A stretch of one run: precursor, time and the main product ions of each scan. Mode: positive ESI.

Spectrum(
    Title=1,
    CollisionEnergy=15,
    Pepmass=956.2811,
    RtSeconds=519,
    peaks=[(734.0560,0.749),(815.8633,1.000),(817.2652,0.702),(904.9886,0.688),(910.3525,0.616),(944.2038,0.615),(948.0064,0.630),(948.1400,0.530),(951.1824,0.544),(953.7574,0.934)]
)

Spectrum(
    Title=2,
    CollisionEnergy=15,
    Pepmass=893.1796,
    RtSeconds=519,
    peaks=[(86.0967,0.626),(120.0805,0.811),(129.1016,0.768),(211.9479,1.000),(684.4528,0.593),(746.5274,0.556),(854.9847,0.697),(858.3361,0.682),(890.5072,0.674),(890.7985,0.681)]
)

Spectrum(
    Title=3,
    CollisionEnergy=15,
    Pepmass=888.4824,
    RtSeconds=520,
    peaks=[(129.1028,0.694),(136.0756,0.790),(695.8030,0.739),(809.9034,0.869),(817.5709,0.981),(875.4022,0.661),(876.3273,0.826),(878.2952,0.849),(884.7845,0.651),(886.4623,1.000)]
)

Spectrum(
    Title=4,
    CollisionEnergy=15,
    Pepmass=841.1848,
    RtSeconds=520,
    peaks=[(86.0956,0.766),(129.1019,0.850),(136.0749,0.737),(778.0124,0.585),(813.8911,0.668),(816.7501,0.740),(819.3334,1.000),(824.4964,0.658),(838.6849,0.639),(839.1350,0.607)]
)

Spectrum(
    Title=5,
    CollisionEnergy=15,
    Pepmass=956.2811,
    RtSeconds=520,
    peaks=[(120.0807,0.484),(791.5215,0.489),(858.5794,0.500),(864.3153,1.000),(875.0327,0.633),(876.3756,0.540),(904.7468,0.592),(928.9037,0.736),(936.7258,0.585),(952.9807,0.717)]
)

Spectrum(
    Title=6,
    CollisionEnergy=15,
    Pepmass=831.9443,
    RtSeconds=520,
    peaks=[(129.1021,0.891),(136.0761,0.978),(715.8542,0.852),(765.6237,0.801),(769.6489,0.859),(795.9355,0.801),(816.4379,0.983),(819.8483,0.932),(824.2687,1.000),(829.9195,0.762)]
)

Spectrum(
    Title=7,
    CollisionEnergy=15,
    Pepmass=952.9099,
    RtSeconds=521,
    peaks=[(73.0745,0.701),(123.9632,0.721),(795.8365,0.661),(804.7784,0.777),(843.5569,0.715),(844.0058,0.746),(863.3131,1.000),(919.6862,0.727),(920.1332,0.660),(936.2138,0.742)]
)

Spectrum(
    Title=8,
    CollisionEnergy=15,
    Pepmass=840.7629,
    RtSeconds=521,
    peaks=[(84.0809,0.573),(86.0968,0.539),(120.0807,0.946),(129.1019,1.000),(136.0757,0.569),(720.1511,0.625),(820.8168,0.491),(828.1995,0.492),(831.0741,0.771),(834.5001,0.715)]
)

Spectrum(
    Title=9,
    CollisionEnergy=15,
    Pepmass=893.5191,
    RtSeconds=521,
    peaks=[(120.0814,0.500),(719.4888,0.458),(806.7999,0.589),(833.1609,0.557),(841.7382,0.437),(866.5856,0.483),(883.0833,0.435),(890.3059,0.458),(890.4295,1.000),(891.9359,0.565)]
)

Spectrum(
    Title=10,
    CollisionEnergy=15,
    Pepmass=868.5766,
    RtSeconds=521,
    peaks=[(120.0806,1.000),(129.1021,0.647),(744.4004,0.644),(764.1492,0.687),(831.8728,0.975),(852.2719,0.816),(852.5079,0.659),(862.2601,0.738),(865.2278,0.663),(866.2593,0.728)]
)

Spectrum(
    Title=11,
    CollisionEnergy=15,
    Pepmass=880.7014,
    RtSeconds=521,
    peaks=[(84.0809,0.765),(762.4471,0.689),(802.5566,0.589),(816.6767,0.778),(842.9484,0.764),(849.2335,0.814),(858.8818,1.000),(870.0803,0.742),(874.3488,0.921),(874.6054,0.768)]
)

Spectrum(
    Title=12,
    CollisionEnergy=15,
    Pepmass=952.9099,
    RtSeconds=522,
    peaks=[(827.6982,0.710),(852.8555,0.717),(875.5673,0.720),(876.1187,1.000),(918.1021,0.696),(926.6094,0.744),(928.0029,0.768),(943.6761,0.667),(946.7434,0.731),(951.4065,0.714)]
)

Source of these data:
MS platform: Waters SYNAPT G2-S
